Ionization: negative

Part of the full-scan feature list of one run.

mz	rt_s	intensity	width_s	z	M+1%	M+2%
118.925	955	2.3e1	7	-	-	-
197.804	955	1.8e1	8	-	-	-
183.849	955	7.1e0	4	-	-	-
274.787	956	2.7e1	11	-	-	-
174.858	956	1.8e1	6	-	-	-
469.309	956	1.6e1	6	-	-	-
214.868	956	8.1e0	4	-	-	-
232.834	956	5.1e0	5	-	-	-
144.920	956	3.3e1	5	-	-	-
160.843	956	1.7e1	10	-	-	-
293.176	957	3.0e1	6	-	-	-
713.183	957	2.4e1	6	-	-	-
222.838	957	1.4e1	4	-	-	-
132.869	957	1.1e1	5	-	-	-
197.860	957	1.5e1	6	-	-	-
217.856	958	9.9e0	4	-	-	-
234.820	958	3.5e1	4	-	-	-
715.171	958	1.1e1	7	-	-	-
683.466	959	3.5e1	3	-	-	-
118.928	959	2.8e1	12	-	-	-
481.319	959	2.0e1	7	-	-	-
395.265	959	1.7e1	3	-	-	-
222.842	960	1.8e1	5	-	-	-
184.865	961	3.2e1	5	-	-	-
325.183	961	3.2e1	6	-	-	-
486.300	961	1.1e1	5	-	-	-
199.802	961	1.5e1	5	-	-	-
197.855	962	1.3e1	6	-	-	-
457.308	962	1.0e1	3	-	-	-
197.805	963	2.3e1	4	-	-	-
465.333	963	2.1e1	6	-	-	-
684.488	963	2.0e1	4	-	-	-
169.871	963	1.2e1	8	-	-	-
162.838	964	1.8e1	4	-	-	-
145.928	964	1.6e1	3	-	-	-
126.926	965	7.9e0	3	-	-	-
264.162	965	6.1e0	3	-	-	-
902.659	965	1.0e1	3	-	-	-
485.288	966	3.2e1	4	-	-	-
272.788	966	1.5e1	4	-	-	-
901.680	966	1.3e1	4	-	-	-
210.819	966	1.0e1	7	-	-	-
293.181	967	3.4e1	7	-	-	-
627.408	967	1.5e1	8	-	-	-
174.864	967	1.4e1	4	-	-	-
132.867	967	7.8e0	2	-	-	-
218.825	967	3.0e1	6	-	-	-
184.864	967	2.1e1	6	-	-	-
685.515	967	1.7e1	5	-	-	-
572.427	967	1.6e1	3	-	-	-
144.922	968	3.2e1	7	-	-	-
925.214	968	2.7e1	16	-	-	-
585.356	968	8.1e0	4	-	-	-
114.932	968	2.8e1	5	-	-	-
183.853	968	1.8e1	4	-	-	-
569.369	968	1.2e1	3	-	-	-
467.322	969	3.5e1	2	-	-	-
197.809	969	3.1e1	8	-	-	-
306.755	970	1.4e1	6	-	-	-
234.822	970	3.1e1	5	-	-	-
202.855	970	1.2e1	4	-	-	-
183.865	970	9.1e0	11	-	-	-
189.853	970	8.1e0	4	-	-	-
641.422	971	1.8e1	3	-	-	-
339.185	971	1.0e1	4	-	-	-
487.379	971	7.1e0	4	-	-	-
485.286	971	3.8e1	2	-	-	-
468.333	972	1.3e1	4	-	-	-
471.325	972	9.5e0	4	-	-	-
651.495	972	4.1e0	4	-	-	-
482.319	973	2.1e1	5	-	-	-
235.820	973	1.4e1	4	-	-	-
457.303	973	6.1e0	5	-	-	-
125.873	973	5.1e0	4	-	-	-
201.856	973	3.7e1	20	-	-	-
126.932	973	9.1e0	4	-	-	-
737.573	973	4.7e0	2	-	-	-
713.187	974	2.1e1	4	-	-	-
699.469	974	1.7e1	4	-	-	-
145.926	974	1.3e1	7	-	-	-
118.900	974	1.2e1	9	-	-	-
485.277	974	3.0e1	9	-	-	-
218.821	974	2.5e1	4	-	-	-
637.155	974	1.4e1	3	-	-	-
141.926	975	1.2e1	11	-	-	-
221.842	975	8.2e0	5	-	-	-
197.806	975	3.4e1	7	-	-	-
741.490	975	8.1e0	3	-	-	-
189.860	975	7.1e0	6	-	-	-
256.100	976	5.1e0	4	-	-	-
198.863	976	1.6e1	8	-	-	-
505.201	976	6.1e0	4	-	-	-
467.318	977	2.6e1	4	-	-	-
114.934	977	2.3e1	16	-	-	-
327.290	977	9.1e0	5	-	-	-
160.841	978	3.2e1	14	-	-	-
459.326	978	1.7e1	5	-	-	-
198.860	978	1.4e1	4	-	-	-
141.930	978	6.1e0	6	-	-	-
297.783	978	5.1e0	3	-	-	-
325.181	979	3.5e1	6	-	-	-
451.322	979	1.6e1	4	-	-	-
742.425	980	2.7e1	2	-	-	-
453.334	980	2.4e1	3	-	-	-
789.219	980	1.0e1	6	-	-	-
102.948	980	8.1e0	5	-	-	-
605.274	981	2.9e1	4	-	-	-
263.160	981	2.0e1	4	-	-	-
272.788	981	1.0e1	3	-	-	-
217.856	981	7.1e0	5	-	-	-
101.928	981	3.7e1	5	-	-	-
495.338	981	3.1e1	4	-	-	-
182.984	981	1.1e1	4	-	-	-
235.828	981	9.9e0	4	-	-	-
183.859	982	7.1e0	2	-	-	-
218.822	982	2.6e1	3	-	-	-
135.900	982	1.1e1	4	-	-	-
806.620	982	8.1e0	5	-	-	-
567.427	982	4.1e0	4	-	-	-
597.402	983	1.6e1	5	-	-	-
123.903	983	1.1e1	15	-	-	-
713.174	983	2.9e1	5	-	-	-
954.537	984	1.3e1	3	-	-	-
118.930	984	1.4e1	2	-	-	-
125.900	984	8.4e0	4	-	-	-
468.324	984	8.1e0	6	-	-	-
692.541	985	1.1e1	3	-	-	-
457.311	985	7.1e0	5	-	-	-
234.820	985	3.7e1	15	-	-	-
199.804	986	2.2e1	7	-	-	-
888.661	986	1.0e1	5	-	-	-
925.219	986	2.7e1	12	-	-	-
125.929	986	2.6e1	5	-	-	-
135.895	986	1.5e1	7	-	-	-
176.838	986	7.9e0	5	-	-	-
195.809	987	3.7e1	6	-	-	-
407.264	987	2.7e1	5	-	-	-
481.320	987	1.9e1	5	-	-	-
162.840	987	3.6e1	18	-	-	-
118.900	987	1.0e1	3	-	-	-
325.175	988	3.0e1	4	-	-	-
467.315	988	2.1e1	6	-	-	-
118.921	988	1.3e1	7	-	-	-
220.822	988	1.1e1	7	-	-	-
277.146	988	1.0e1	4	-	-	-
263.164	988	2.5e1	13	-	-	-
294.184	988	1.4e1	7	-	-	-
308.748	988	1.1e1	6	-	-	-
902.677	989	2.6e1	4	1	42	-
142.938	989	7.1e0	7	-	-	-
485.277	989	3.1e1	5	-	-	-
758.415	989	1.6e1	5	-	-	-
199.805	990	1.8e1	5	-	-	-
482.313	990	9.4e0	3	-	-	-
132.900	990	9.5e0	3	-	-	-
145.923	991	8.1e0	5	-	-	-
267.791	991	5.1e0	5	-	-	-
325.185	992	2.9e1	14	-	-	-
113.929	992	3.5e1	6	-	-	-
613.456	992	3.3e1	8	-	-	-
120.999	992	2.7e1	4	-	-	-
713.173	992	2.4e1	3	-	-	-
114.931	992	1.7e1	10	-	-	-
132.868	992	1.2e1	17	-	-	-
235.813	992	6.1e0	5	-	-	-
120.994	993	2.8e1	4	-	-	-
692.542	993	1.0e1	5	-	-	-
901.659	994	3.6e1	5	-	-	-
218.821	994	2.7e1	9	-	-	-
903.680	994	1.3e1	4	-	-	-
769.389	994	8.1e0	4	-	-	-
481.330	994	2.2e1	7	-	-	-
780.439	994	1.2e1	4	-	-	-
142.938	994	7.1e0	7	-	-	-
645.534	994	6.1e0	3	-	-	-
184.859	995	2.0e1	13	-	-	-
713.185	995	2.7e1	4	-	-	-
711.486	995	2.4e1	5	-	-	-
805.624	995	1.1e1	9	-	-	-
904.681	995	6.1e0	4	-	-	-
137.891	995	5.1e0	5	-	-	-
118.902	996	1.3e1	3	-	-	-
265.144	996	1.2e1	4	-	-	-
513.300	996	1.0e1	8	-	-	-
407.268	996	2.0e1	6	-	-	-
770.385	996	6.1e0	3	-	-	-
465.319	997	2.3e1	3	-	-	-
339.196	998	1.3e1	6	-	-	-
692.534	998	1.2e1	10	-	-	-
195.813	998	3.3e1	18	-	-	-
887.691	998	1.4e1	5	-	-	-
263.167	999	2.7e1	5	-	-	-
719.442	999	7.1e0	3	-	-	-
713.172	1000	2.6e1	6	-	-	-
517.127	1000	6.1e0	5	-	-	-
901.655	1001	3.3e1	5	-	-	-
236.821	1001	1.6e1	6	-	-	-
118.898	1001	1.3e1	5	-	-	-
132.919	1001	9.4e0	4	-	-	-
899.676	1001	8.1e0	3	-	-	-
201.857	1002	3.6e1	7	-	-	-
684.497	1002	2.3e1	6	-	-	-
160.840	1002	1.5e1	5	-	-	-
492.110	1003	7.1e0	4	-	-	-
807.612	1003	8.1e0	3	-	-	-
132.896	1003	7.7e0	8	-	-	-
925.229	1004	3.0e1	5	-	-	-
293.180	1004	2.9e1	5	-	-	-
805.631	1004	1.9e1	4	-	-	-
145.924	1004	7.1e0	5	-	-	-
669.504	1004	1.3e1	3	-	-	-
162.836	1004	1.1e1	6	-	-	-
184.860	1005	2.0e1	4	-	-	-
198.860	1005	1.3e1	5	-	-	-
509.333	1005	2.9e1	4	-	-	-
495.319	1005	2.2e1	5	-	-	-
135.896	1005	2.1e1	10	-	-	-
699.494	1005	1.1e1	5	-	-	-
125.928	1006	1.7e1	11	-	-	-
763.574	1006	1.3e1	5	-	-	-
160.914	1006	6.1e0	5	-	-	-
293.174	1007	2.2e1	5	-	-	-
325.184	1008	2.8e1	8	-	-	-
1001.245	1008	1.6e1	2	-	-	-
197.855	1008	1.0e1	7	-	-	-
793.586	1008	7.3e0	5	-	-	-
114.932	1009	1.2e1	14	-	-	-
523.345	1009	1.4e1	6	-	-	-
201.857	1010	2.9e1	7	-	-	-
681.514	1010	2.7e1	3	-	-	-
700.483	1010	8.1e0	3	-	-	-
683.470	1010	2.8e1	4	-	-	-
198.863	1010	1.4e1	3	-	-	-
162.842	1010	1.2e1	5	-	-	-
845.557	1010	8.1e0	4	-	-	-
637.147	1011	1.4e1	12	-	-	-
465.333	1011	3.8e1	7	-	-	-
901.676	1011	2.8e1	7	-	-	-
218.823	1012	3.8e1	5	-	-	-
572.426	1012	2.6e1	8	-	-	-
236.816	1012	2.2e1	8	-	-	-
926.220	1012	1.9e1	6	-	-	-
197.854	1012	8.9e0	4	-	-	-
670.526	1012	8.1e0	3	-	-	-
695.530	1013	1.5e1	8	1	60	-
640.479	1013	1.2e1	6	-	-	-
627.457	1013	9.2e0	6	-	-	-
713.177	1014	3.1e1	10	-	-	-
481.326	1014	3.0e1	5	-	-	-
523.330	1014	1.6e1	6	-	-	-
222.841	1014	1.4e1	4	-	-	-
452.321	1014	2.9e1	5	-	-	-
293.181	1014	1.9e1	4	-	-	-
236.811	1014	1.6e1	9	-	-	-
699.527	1014	1.6e1	6	-	-	-
256.086	1014	9.1e0	4	-	-	-
152.886	1014	5.1e0	5	-	-	-
325.181	1015	3.2e1	11	-	-	-
639.445	1015	1.7e1	5	-	-	-
409.270	1015	1.1e1	4	-	-	-
483.331	1015	8.7e0	6	-	-	-
755.515	1016	4.1e0	4	-	-	-
667.497	1016	2.4e1	6	-	-	-
789.213	1017	1.5e1	6	-	-	-
162.840	1017	1.1e1	3	-	-	-
925.219	1018	2.1e1	3	-	-	-
669.474	1018	1.7e1	3	-	-	-
505.327	1018	1.6e1	4	-	-	-
763.577	1018	1.5e1	4	-	-	-
597.465	1018	6.1e0	4	-	-	-
915.640	1018	1.0e1	6	-	-	-
145.924	1018	7.9e0	4	-	-	-
926.236	1019	2.3e1	14	-	-	-
407.266	1019	2.2e1	11	-	-	-
509.336	1019	1.3e1	8	-	-	-
691.536	1020	2.4e1	6	-	-	-
125.925	1020	2.3e1	6	-	-	-
473.266	1020	1.3e1	8	-	-	-
395.252	1021	1.0e1	5	-	-	-
681.528	1021	2.5e1	6	-	-	-
114.935	1021	1.7e1	4	-	-	-
235.818	1021	1.5e1	4	-	-	-
118.898	1022	3.3e1	17	-	-	-
184.862	1022	2.6e1	13	-	-	-
695.542	1022	2.4e1	4	-	-	-
627.445	1022	1.8e1	3	-	-	-
902.645	1022	1.5e1	5	-	-	-
807.623	1022	1.3e1	5	-	-	-
702.404	1022	6.1e0	5	-	-	-
195.809	1022	2.8e1	6	-	-	-
901.660	1022	2.5e1	6	-	-	-
541.428	1022	2.5e1	9	-	-	-
162.839	1022	2.3e1	3	-	-	-
713.503	1022	2.3e1	4	-	-	-
486.288	1022	1.2e1	5	-	-	-
806.633	1022	1.2e1	9	-	-	-
102.930	1022	1.1e1	6	-	-	-
915.684	1022	8.3e0	4	-	-	-
975.612	1022	8.1e0	4	-	-	-
197.805	1023	3.5e1	4	-	-	-
242.175	1023	3.0e1	3	-	-	-
705.473	1023	1.6e1	4	-	-	-
176.841	1023	1.2e1	6	-	-	-
759.616	1023	1.1e1	6	-	-	-
160.841	1023	2.8e1	5	-	-	-
585.356	1023	2.7e1	2	-	-	-
698.501	1023	2.7e1	3	-	-	-
681.511	1023	2.6e1	3	-	-	-
216.843	1023	1.7e1	10	-	-	-
132.902	1024	2.6e1	5	-	-	-
120.900	1024	1.4e1	8	-	-	-
153.867	1024	8.0e0	3	-	-	-
325.185	1024	3.1e1	9	-	-	-
235.820	1024	2.7e1	7	-	-	-
339.200	1024	2.5e1	9	-	-	-
220.824	1025	3.5e1	8	-	-	-
202.860	1025	2.0e1	6	-	-	-
700.493	1025	2.0e1	8	-	-	-
293.177	1025	1.8e1	7	-	-	-
118.926	1026	1.0e1	6	-	-	-
102.936	1026	1.5e1	4	-	-	-
714.183	1026	1.3e1	6	-	-	-
691.544	1027	2.1e1	3	-	-	-
145.924	1027	1.4e1	4	-	-	-
368.982	1027	8.0e0	4	-	-	-
887.656	1027	8.1e0	4	-	-	-
523.320	1028	1.0e1	4	-	-	-
679.504	1028	8.1e0	3	-	-	-
599.434	1028	6.1e0	5	-	-	-
152.887	1029	6.7e0	3	-	-	-
649.233	1029	2.5e1	3	-	-	-
1134.872	1029	1.3e1	4	-	-	-
182.987	1029	1.2e1	8	-	-	-
759.628	1029	1.2e1	4	-	-	-
696.525	1030	1.2e1	4	-	-	-
137.897	1031	1.6e1	5	-	-	-
1001.242	1031	1.0e1	6	-	-	-
654.475	1032	1.6e1	3	-	-	-
264.161	1032	1.2e1	9	-	-	-
497.331	1032	1.0e1	7	-	-	-
145.923	1033	9.0e0	6	-	-	-
691.530	1033	2.4e1	3	-	-	-
132.897	1033	1.9e1	6	-	-	-
641.441	1033	8.1e0	5	-	-	-
168.985	1033	7.1e0	4	-	-	-
823.605	1034	5.1e0	3	-	-	-
789.210	1034	1.1e1	8	-	-	-
759.603	1034	1.1e1	3	-	-	-
496.324	1034	8.1e0	4	-	-	-
467.333	1035	3.5e1	4	-	-	-
197.857	1035	1.2e1	8	-	-	-
249.141	1035	7.1e0	3	-	-	-
162.842	1035	1.3e1	9	-	-	-
497.318	1035	9.1e0	4	-	-	-
723.576	1035	9.1e0	5	-	-	-
183.856	1035	7.8e0	7	-	-	-
917.688	1035	7.1e0	4	-	-	-
138.893	1035	6.1e0	5	-	-	-
700.510	1036	1.9e1	2	-	-	-
727.467	1036	1.0e1	6	-	-	-
806.635	1036	1.9e1	6	-	-	-
125.931	1036	1.1e1	9	-	-	-
368.965	1036	9.1e0	3	-	-	-
407.257	1037	2.1e1	7	-	-	-
137.893	1037	1.7e1	8	-	-	-
599.381	1037	9.1e0	4	-	-	-
109.936	1037	5.1e0	5	-	-	-
222.837	1037	1.9e1	4	-	-	-
202.859	1037	1.2e1	4	-	-	-
132.993	1037	8.1e0	7	-	-	-
667.516	1038	1.1e1	5	-	-	-
837.461	1038	9.1e0	4	-	-	-
236.819	1038	3.4e1	6	-	-	-
184.864	1038	2.0e1	5	-	-	-
704.475	1038	7.1e0	3	-	-	-
541.418	1039	8.1e0	4	-	-	-
482.331	1039	3.3e1	3	-	-	-
236.813	1039	2.3e1	4	-	-	-
452.355	1040	3.2e1	7	-	-	-
682.513	1040	1.9e1	6	-	-	-
741.525	1040	1.2e1	5	-	-	-
1119.830	1040	1.1e1	6	-	-	-
145.921	1040	1.1e1	2	-	-	-
263.160	1040	3.0e1	10	-	-	-
325.178	1041	3.0e1	7	-	-	-
437.330	1041	2.6e1	4	-	-	-
150.888	1041	1.9e1	14	-	-	-
162.840	1041	1.2e1	5	-	-	-
1133.863	1041	7.1e0	4	-	-	-
501.125	1041	5.1e0	3	-	-	-
691.523	1042	3.2e1	5	-	-	-
264.164	1042	1.0e1	8	-	-	-
160.839	1042	8.1e0	4	-	-	-
238.835	1042	6.1e0	4	-	-	-
805.610	1042	2.9e1	6	-	-	-
220.820	1042	2.0e1	5	-	-	-
120.894	1042	1.6e1	5	-	-	-
293.186	1043	1.3e1	5	-	-	-
237.814	1043	1.2e1	3	-	-	-
693.496	1043	9.4e0	4	-	-	-
